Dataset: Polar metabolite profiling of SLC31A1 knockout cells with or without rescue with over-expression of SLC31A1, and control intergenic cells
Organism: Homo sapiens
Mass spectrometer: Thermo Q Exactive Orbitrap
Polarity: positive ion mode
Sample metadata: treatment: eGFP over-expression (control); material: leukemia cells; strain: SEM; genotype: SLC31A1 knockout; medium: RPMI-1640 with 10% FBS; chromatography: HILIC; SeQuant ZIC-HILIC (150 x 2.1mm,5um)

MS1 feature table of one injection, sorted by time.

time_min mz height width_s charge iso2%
12.12 547.972 2.4e6 14 1 18
12.12 523.972 1.3e6 14 1 8
12.12 249.072 1.1e6 13 1 -
12.14 444.032 3.0e6 14 1 4
12.14 258.110 1.2e6 11 - -
12.14 528.927 3.7e5 14 1 -
12.14 152.057 2.8e5 31 - -
12.14 528.942 2.3e5 13 - -
12.17 143.154 8.0e5 463 - -
12.17 226.180 4.8e5 439 - -
12.17 466.014 3.1e5 15 - -
12.22 264.072 2.4e5 35 - -
12.25 310.009 3.5e5 13 - -
12.25 142.938 3.5e5 13 - -
12.25 262.888 2.3e5 8 - -
12.25 164.920 2.3e5 10 - -
12.25 292.982 2.3e5 13 - -
12.30 505.070 9.8e5 6 - -
12.30 155.081 5.3e5 37 - -
12.30 100.112 4.5e5 261 - -
12.30 206.055 3.2e5 13 - -
12.30 297.057 3.1e5 13 - -
12.30 185.092 2.6e5 37 - -
12.33 369.250 1.9e6 26 1 -
12.36 364.203 6.0e5 18 2 -
12.39 522.988 3.3e5 15 1 -
12.41 505.961 1.9e6 15 1 15
12.41 546.988 4.2e5 15 1 -
12.41 527.942 4.2e5 15 - -
12.41 185.128 3.4e5 26 - -
12.44 606.085 3.2e5 15 1 -
12.55 70.065 3.5e5 26 - -
12.55 191.139 2.6e5 21 - -
12.57 351.151 2.8e6 10 1 -
12.57 115.087 1.5e6 18 1 -
12.57 633.162 8.5e5 10 1 -
12.57 350.057 4.5e5 13 - -
12.57 288.083 3.4e5 11 - -
12.57 437.188 3.3e5 10 - -
12.57 289.067 3.1e5 11 - -
12.57 159.040 2.9e5 11 - -
12.63 112.051 9.1e5 39 - -
12.71 189.135 4.0e5 19 - -
12.76 129.139 1.2e6 29 1 -
12.76 424.102 6.5e5 13 1 -
12.76 243.158 6.0e5 26 2 -
12.76 234.077 5.8e5 47 - -
12.76 112.112 5.3e5 37 - -
12.76 243.061 2.6e5 15 - -
12.79 243.965 8.2e5 26 - -
12.79 988.588 2.4e5 15 - -
12.79 284.992 2.3e5 29 - -
12.84 218.186 9.3e5 29 - -
12.84 464.941 2.8e5 16 - -
12.87 255.097 5.4e5 39 1 -
12.90 175.144 6.1e5 18 - -
12.90 261.121 3.1e5 45 - -
12.90 130.086 2.3e5 40 - -
12.98 200.103 3.4e5 73 - -
12.98 988.765 2.3e5 23 - -
13.06 563.978 1.9e6 16 1 -
13.06 545.965 1.4e6 15 1 16
13.06 586.994 8.6e5 15 1 15
13.06 562.994 4.9e5 15 - -
13.06 585.960 3.1e5 16 1 -
13.14 152.057 6.1e5 39 - -
13.14 567.948 3.4e5 18 - -
13.14 565.976 2.9e5 16 - -
13.14 250.038 2.8e5 13 - -
13.14 377.119 2.8e5 10 - -
13.30 779.884 2.7e5 13 - -
13.47 779.429 4.4e5 36 - -
13.47 216.632 2.9e5 24 - -
13.49 176.092 2.5e5 24 - -
13.52 779.611 5.9e5 28 - -
13.52 779.338 3.4e5 21 - -
13.55 72.081 2.3e6 54 - -
13.55 857.271 2.4e5 23 - -
13.58 714.644 9.0e5 31 - -
13.58 148.116 6.1e5 18 - -
13.58 714.560 5.9e5 62 3 -
13.58 714.477 4.4e5 36 3 -
13.63 88.076 1.8e6 224 - -
13.63 714.727 6.5e5 49 - -
13.63 126.066 5.0e5 32 - -
13.63 779.975 2.4e5 29 - -
13.66 154.124 7.8e5 18 - -
13.66 90.095 4.0e5 19 - -
13.66 84.081 4.0e5 23 - -
13.66 136.100 3.6e5 21 - -
13.66 129.102 2.9e5 23 - -
13.68 204.171 2.8e5 40 - -
13.71 857.572 3.2e5 37 - -
13.71 714.978 2.8e5 55 - -
13.74 304.066 2.1e6 13 1 -
13.74 366.041 1.0e6 13 1 -
13.74 665.129 7.6e5 10 1 -
13.74 276.071 5.6e5 13 - -
13.74 779.702 4.7e5 57 - -
13.74 857.471 4.1e5 10 - -
13.74 258.061 3.2e5 13 - -
13.74 144.077 2.7e5 26 - -
13.74 425.140 2.5e5 10 - -
13.74 555.147 2.3e5 10 - -
13.76 286.056 5.6e5 13 - -
13.76 779.520 4.9e5 54 - -
13.76 388.023 3.8e5 15 - -
13.76 194.045 3.4e5 13 - -
13.76 212.055 3.3e5 13 - -
13.76 290.269 3.0e5 454 - -
13.82 187.144 3.6e5 450 - -
13.93 130.159 1.7e6 187 - -
13.98 115.123 1.8e6 463 1 -
13.98 144.982 1.3e6 26 - -
13.98 152.047 6.8e5 460 - -
13.98 138.105 3.7e5 6 - -
13.98 184.181 2.9e5 386 - -
13.98 715.060 2.5e5 8 - -
14.01 83.060 2.6e6 8 - -
14.01 175.112 1.9e6 26 - -
14.01 779.793 4.8e5 15 - -
14.01 445.978 2.9e5 430 - -
14.03 175.109 8.4e5 31 - -
14.03 149.023 4.1e5 465 - -
14.03 185.118 3.1e5 8 - -
14.03 248.197 2.5e5 70 - -
14.06 131.081 9.2e5 32 - -
14.06 113.071 5.3e5 50 - -
14.09 83.060 2.8e6 10 - -
14.09 175.125 2.1e6 18 - -
14.09 111.092 1.9e6 10 - -
14.09 175.056 5.5e5 21 - -
14.09 175.131 4.4e5 28 - -
14.09 219.109 3.8e5 18 - -
14.11 158.092 2.8e6 26 1 -
14.11 116.071 2.4e6 29 - -
14.11 184.130 8.7e5 23 - -
14.11 253.096 4.7e5 23 - -
14.11 185.118 4.1e5 16 - -
14.11 174.088 3.7e5 19 - -
14.11 114.111 2.8e5 465 - -
14.11 714.393 2.7e5 32 - -
14.14 175.127 2.2e6 24 - -
14.14 114.091 1.3e6 15 - -
14.14 197.101 1.1e6 19 - -
14.14 175.129 1.0e6 18 - -
14.14 70.065 8.5e5 26 - -
14.14 167.104 4.3e5 23 - -
14.14 122.084 4.2e5 21 - -
14.14 779.883 3.4e5 10 - -
14.14 114.103 3.0e5 23 - -
14.17 72.081 2.3e6 18 - -
14.17 175.182 5.8e5 23 - -
14.17 175.107 5.4e5 24 - -
14.17 219.083 5.3e5 19 - -
14.17 827.922 4.1e5 24 - -
14.17 386.207 3.5e5 15 - -
14.17 175.136 2.9e5 18 - -
14.19 185.136 4.6e5 24 - -
14.19 157.108 4.6e5 24 - -
14.19 175.134 3.0e5 23 - -
14.19 187.131 2.8e5 23 - -
14.22 184.124 3.1e6 24 - -
14.25 112.087 5.7e5 37 - -
14.25 185.134 4.6e5 19 - -
14.25 714.561 3.8e5 19 2 -
14.25 175.092 2.5e5 24 - -
14.25 142.123 2.4e5 455 - -
14.28 127.098 3.0e6 11 - -
14.28 185.119 4.0e5 19 - -
14.30 138.105 7.3e5 23 - -
14.30 145.108 2.6e5 39 - -
14.33 175.113 1.1e6 6 - -
14.33 714.894 3.3e5 16 - -
14.36 136.103 6.4e5 34 - -
14.38 83.060 2.5e6 206 - -
14.41 146.092 2.6e5 62 - -
14.52 203.223 5.3e5 7 - -
14.52 252.164 3.4e5 20 2 -
14.57 189.135 1.9e6 20 1 -
14.68 100.112 4.6e5 202 - -
14.90 714.645 3.1e5 21 - -
14.93 125.082 2.6e5 47 - -
15.04 111.092 2.3e6 210 - -
15.04 287.244 2.7e5 55 - -
15.25 89.107 2.5e6 81 - -
15.25 144.982 1.1e6 191 - -
15.25 202.180 5.3e5 455 - -
15.25 141.139 4.5e5 391 - -
15.42 262.888 2.3e5 24 - -
15.44 257.933 7.7e5 21 - -
15.44 284.870 2.3e5 21 - -
15.50 158.165 2.8e6 98 1 -
15.53 114.091 1.5e6 196 - -
15.63 89.107 2.3e6 20 - -
15.88 88.076 1.7e6 215 - -
15.88 130.159 1.7e6 218 - -
15.88 168.138 6.8e5 450 - -
15.91 159.076 4.1e5 36 - -
15.96 89.107 2.7e6 13 - -
15.99 87.092 2.1e6 181 - -
15.99 117.066 9.7e5 59 - -
15.99 177.087 8.3e5 34 1 -
15.99 140.082 3.5e5 38 - -
15.99 99.055 3.0e5 70 - -
16.21 109.101 3.9e5 458 - -
16.40 117.139 4.2e5 345 - -
16.40 145.170 3.8e5 202 - -
16.48 87.092 2.1e6 54 - -
16.48 176.103 4.9e5 28 1 -
16.53 144.138 3.7e5 449 - -
16.64 147.076 2.9e5 38 - -
16.64 173.136 2.4e5 398 - -
16.75 241.155 2.8e5 450 - -
16.97 172.133 2.2e6 455 - -
16.99 163.071 2.6e5 28 - -
17.21 143.040 7.9e5 184 - -
17.21 75.055 3.2e5 36 - -
17.24 374.904 2.8e5 103 - -
17.24 197.017 2.2e5 176 - -
17.38 105.066 1.4e6 26 1 -
17.43 87.092 2.3e6 29 - -
17.46 147.162 2.6e5 86 - -
17.51 87.092 2.2e6 14 - -
17.51 135.076 1.1e6 24 - -
17.51 165.087 9.6e5 29 1 -
17.54 147.168 1.7e6 113 - -
17.54 202.216 5.0e5 444 - -
17.59 250.177 4.6e5 24 - -
17.59 250.051 3.0e5 10 - -
17.62 144.927 9.0e5 14 - -
17.62 140.971 4.7e5 13 - -
17.62 186.944 2.7e5 11 - -
17.65 128.947 1.7e6 13 - -
17.65 194.115 1.4e6 37 - -
17.65 180.964 4.5e5 41 - -
17.65 296.052 2.3e5 8 - -
17.67 226.936 2.5e5 13 - -
17.70 440.943 2.8e5 37 - -
17.73 128.945 7.5e5 13 - -
17.73 128.938 7.2e5 8 - -
17.73 128.968 5.3e5 29 - -
17.73 106.971 4.4e5 33 - -
17.75 778.830 3.9e5 24 - -
17.75 210.943 3.8e5 27 - -
17.75 519.839 3.7e5 22 - -
17.75 209.942 3.6e5 29 - -
17.75 784.780 3.6e5 13 - -
17.75 234.822 3.2e5 27 - -
17.78 928.759 1.9e6 22 - -
17.78 212.033 1.6e6 29 - -
17.78 169.980 9.4e5 32 - -
17.78 317.916 6.6e5 25 - -
17.78 731.755 6.1e5 21 - -
17.78 696.820 5.0e5 19 - -
17.78 209.972 3.9e5 30 - -
17.78 572.851 3.9e5 22 - -
17.78 292.920 3.6e5 27 - -
17.78 510.851 3.4e5 29 - -
17.78 633.851 3.2e5 27 - -
17.78 423.880 2.9e5 25 - -
17.78 77.643 2.6e5 21 - -
17.81 548.865 3.0e6 27 - -
17.81 234.077 2.8e6 33 - -
17.81 526.883 2.7e6 27 1 -
17.81 212.936 2.6e6 30 - -
17.81 822.794 2.5e6 24 1 -
17.81 906.776 2.4e6 24 - -
17.81 553.814 2.2e6 22 - -
17.81 800.812 1.6e6 24 - -
17.81 771.785 1.3e6 19 - -
17.81 128.914 1.2e6 16 - -
17.81 866.761 1.0e6 21 - -
17.81 678.771 8.4e5 19 - -
17.81 805.761 8.4e5 22 - -
17.81 990.759 8.3e5 19 - -
17.81 274.935 8.3e5 29 - -
17.81 740.785 8.2e5 22 - -
17.81 855.767 8.1e5 21 - -
17.81 835.758 8.1e5 16 - -
17.81 877.748 7.6e5 17 - -
17.81 762.766 7.5e5 17 - -
17.81 709.784 7.2e5 21 - -
17.81 102.974 7.2e5 10 - -
17.81 128.963 7.1e5 24 - -
17.81 968.777 7.1e5 25 - -
17.81 128.942 6.2e5 25 - -
17.81 603.820 6.1e5 19 - -
17.81 864.785 6.1e5 19 - -
17.81 166.975 5.5e5 29 - -
17.81 699.770 5.4e5 22 - -
17.81 766.744 4.6e5 17 - -
17.81 941.721 4.5e5 17 - -
17.81 817.722 4.4e5 19 - -
17.81 128.965 4.1e5 14 - -
17.81 921.713 4.0e5 11 - -
17.81 128.936 4.0e5 32 - -
17.81 274.890 3.9e5 14 - -
17.81 70.754 3.5e5 25 - -
17.81 128.979 3.2e5 11 - -
17.81 825.269 2.8e5 10 - -
17.81 209.126 2.6e5 10 - -
17.81 741.287 2.4e5 14 - -
17.81 274.789 2.3e5 27 - -
17.83 760.794 2.8e6 22 - -
17.83 738.812 2.6e6 22 - -
17.83 716.830 2.3e6 24 1 -
17.83 236.922 2.1e6 29 - -
17.83 105.042 1.3e6 29 - -
17.83 128.991 1.2e6 11 - -
17.83 274.926 1.1e6 27 - -
17.83 837.731 1.1e6 17 - -
17.83 780.803 8.0e5 17 - -
17.83 610.866 7.9e5 25 - -
17.83 897.758 7.7e5 17 - -
17.83 707.812 7.4e5 21 - -
17.83 645.811 7.0e5 19 - -
17.83 634.820 5.7e5 19 - -
17.83 917.767 5.6e5 19 - -
17.83 358.918 5.6e5 29 - -
17.83 104.008 4.8e5 29 - -
17.83 853.793 4.8e5 11 - -
17.83 769.812 4.5e5 19 - -
17.83 623.829 4.3e5 19 - -
17.83 128.941 3.7e5 32 - -
17.83 128.966 3.7e5 19 - -
17.83 413.266 3.0e5 17 - -
17.83 242.284 3.0e5 27 - -
17.83 719.303 2.9e5 10 - -
17.83 678.814 2.9e5 21 - -
17.83 70.753 2.8e5 25 - -
17.83 783.276 2.5e5 16 - -
17.83 730.296 2.5e5 16 - -
17.86 632.848 3.0e6 25 - -
17.86 844.776 1.8e6 22 - -
17.86 625.787 1.3e6 17 - -
17.86 884.794 1.3e6 22 - -
17.86 950.740 1.2e6 22 - -
17.86 694.848 8.3e5 19 - -
17.86 889.747 6.4e5 17 - -
17.86 811.803 5.6e5 19 - -
17.86 899.729 4.6e5 19 - -
17.86 868.731 3.7e5 17 - -
17.86 972.721 3.4e5 21 - -
17.86 668.295 3.1e5 16 - -
17.86 84.081 2.8e5 29 - -
17.86 202.933 2.4e5 22 - -
17.89 848.721 1.6e6 17 - -
17.89 813.775 1.4e6 17 - -
17.89 718.803 1.2e6 16 - -
17.89 802.785 1.1e6 17 - -
17.89 425.868 1.1e6 21 1 -
17.89 791.794 1.1e6 19 - -
17.89 875.777 1.0e6 17 - -
17.89 274.898 9.7e5 27 - -
17.89 886.766 9.7e5 17 - -
17.89 541.820 9.5e5 24 - -
17.89 234.930 9.4e5 29 - -
17.89 784.744 6.7e5 14 - -
17.89 142.967 6.7e5 29 - -
17.89 561.829 6.5e5 16 - -
17.89 689.775 5.8e5 19 - -
17.89 888.708 5.4e5 22 - -
17.89 499.828 5.3e5 11 - -
17.89 236.933 5.2e5 10 - -
17.89 342.897 4.8e5 24 - -
17.89 292.876 4.6e5 27 - -
17.89 919.740 4.6e5 19 - -
17.89 806.730 4.4e5 19 - -
17.89 140.068 4.0e5 32 - -
17.89 907.778 3.8e5 24 - -
17.89 659.277 3.7e5 11 - -
17.89 772.286 3.6e5 14 - -
17.89 879.721 3.6e5 6 - -
17.89 332.869 3.2e5 21 - -
17.89 235.014 2.7e5 25 - -
17.89 275.031 2.6e5 17 - -
17.89 84.964 2.6e5 22 - -
17.89 550.838 2.5e5 21 - -
17.89 806.764 2.4e5 14 - -
17.89 319.895 2.3e5 37 - -
17.89 438.833 2.3e5 21 - -
17.91 954.686 2.8e6 21 1 -
17.91 526.832 2.4e6 22 - -
17.91 128.960 2.1e6 21 - -
17.91 866.727 1.9e6 21 - -
17.91 605.792 1.7e6 19 - -
17.91 248.931 1.5e6 25 - -
17.91 815.749 1.4e6 14 - -
17.91 822.743 1.3e6 22 - -
17.91 976.668 1.2e6 22 - -
17.91 687.802 1.1e6 16 - -
17.91 128.993 1.1e6 27 - -
17.91 751.775 1.0e6 17 - -
17.91 128.915 9.6e5 19 - -
17.91 844.725 9.2e5 19 - -
17.91 824.768 8.5e5 19 - -
17.91 793.767 8.2e5 21 - -
17.91 749.803 7.7e5 13 - -
17.91 656.802 7.5e5 24 - -
